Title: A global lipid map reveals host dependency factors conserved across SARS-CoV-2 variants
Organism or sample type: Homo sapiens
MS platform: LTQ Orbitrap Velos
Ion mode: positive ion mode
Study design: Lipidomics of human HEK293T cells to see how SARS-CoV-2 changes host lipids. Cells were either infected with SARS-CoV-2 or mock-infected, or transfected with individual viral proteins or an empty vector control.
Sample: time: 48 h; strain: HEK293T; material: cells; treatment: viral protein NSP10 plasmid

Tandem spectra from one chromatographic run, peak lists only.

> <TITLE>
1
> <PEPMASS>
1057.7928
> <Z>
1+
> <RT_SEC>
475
m/z        intensity
104.1073   517
184.0739   727
258.1111   22
511.3905   137
529.4011   999
530.4036   34

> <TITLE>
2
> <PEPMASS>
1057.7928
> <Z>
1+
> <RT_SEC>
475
m/z        intensity
511.4481   197
528.6906   80
529.6881   999
543.4401   80
631.6116   26
632.5129   261

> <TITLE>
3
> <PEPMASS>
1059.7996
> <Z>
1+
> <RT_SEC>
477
m/z        intensity
104.1072   696
105.1104   158
184.0738   999
185.0773   179
186.0781   46
258.1111   37
492.3078   45
511.3877   75
512.3929   92
513.3972   67
529.4006   406
530.4039   663
531.4067   396
551.3796   23

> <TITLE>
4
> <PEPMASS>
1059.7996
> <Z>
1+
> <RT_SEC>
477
m/z        intensity
511.4625   136
512.4512   145
513.4423   108
529.4376   778
530.4675   999
531.4658   555
543.4301   42
544.4802   65
545.5227   38
551.4689   69
632.5543   120
633.5721   230
634.5815   175
1000.9211  26

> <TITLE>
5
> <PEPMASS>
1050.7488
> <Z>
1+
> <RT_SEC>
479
m/z        intensity
104.1073   836
184.0739   999
258.1105   47
266.3269   27
285.2001   21
488.8395   23
504.3467   79
511.3898   121
522.3568   599
523.3658   27
529.4005   656
548.3900   29
656.2034   21

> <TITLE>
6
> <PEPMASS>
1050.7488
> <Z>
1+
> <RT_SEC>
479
m/z        intensity
504.4066   152
511.3873   141
522.3350   944
523.2222   33
528.2522   35
529.4242   999
536.4347   49
543.3796   43
625.5745   116
632.4879   257
991.9039   34

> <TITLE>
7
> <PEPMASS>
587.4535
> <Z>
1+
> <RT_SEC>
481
m/z        intensity
271.1583   181
343.8789   160
353.3091   180
381.3398   203
430.4568   199
473.4569   277
505.3955   614
527.3279   791
528.3159   724
529.4183   999
556.9087   153
569.7661   506
570.5816   227
576.4434   197

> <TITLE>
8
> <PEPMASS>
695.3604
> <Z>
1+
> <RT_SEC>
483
m/z        intensity
184.1340   999
302.8827   108
345.3401   108
509.4125   159
525.5847   118
531.4294   206
613.1534   935
621.4966   106
627.0663   104
635.4785   257
650.6645   168
660.3013   184
676.6295   286
677.6029   259

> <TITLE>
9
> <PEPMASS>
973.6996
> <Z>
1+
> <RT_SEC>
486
m/z        intensity
346.3084   153
469.3336   210
487.3169   999
912.6454   34

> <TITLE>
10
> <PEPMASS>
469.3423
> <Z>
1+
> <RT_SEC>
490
m/z        intensity
141.0695   127
155.0107   722
156.0166   86
159.0802   80
169.0759   70
227.0472   116
239.0474   417
272.2967   294
283.1107   67
315.3390   363
337.0262   86
346.3330   127
413.0555   869
469.3428   999

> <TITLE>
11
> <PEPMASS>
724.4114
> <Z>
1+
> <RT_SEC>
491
m/z        intensity
267.9546   173
283.2403   162
291.2704   132
446.4401   135
452.9506   190
642.2679   132
660.2476   257
664.3270   133
666.0584   179
675.6438   179
680.5577   162
692.5450   127
706.7516   980
707.5052   999

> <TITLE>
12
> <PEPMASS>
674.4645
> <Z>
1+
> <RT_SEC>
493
m/z        intensity
527.4373   85
531.3484   115
545.1528   999
583.3931   155
589.1963   122
599.7408   62
600.6014   251
601.3416   446
602.2656   35
613.3473   36
615.2224   75
639.3975   176
656.5580   165
657.4575   271
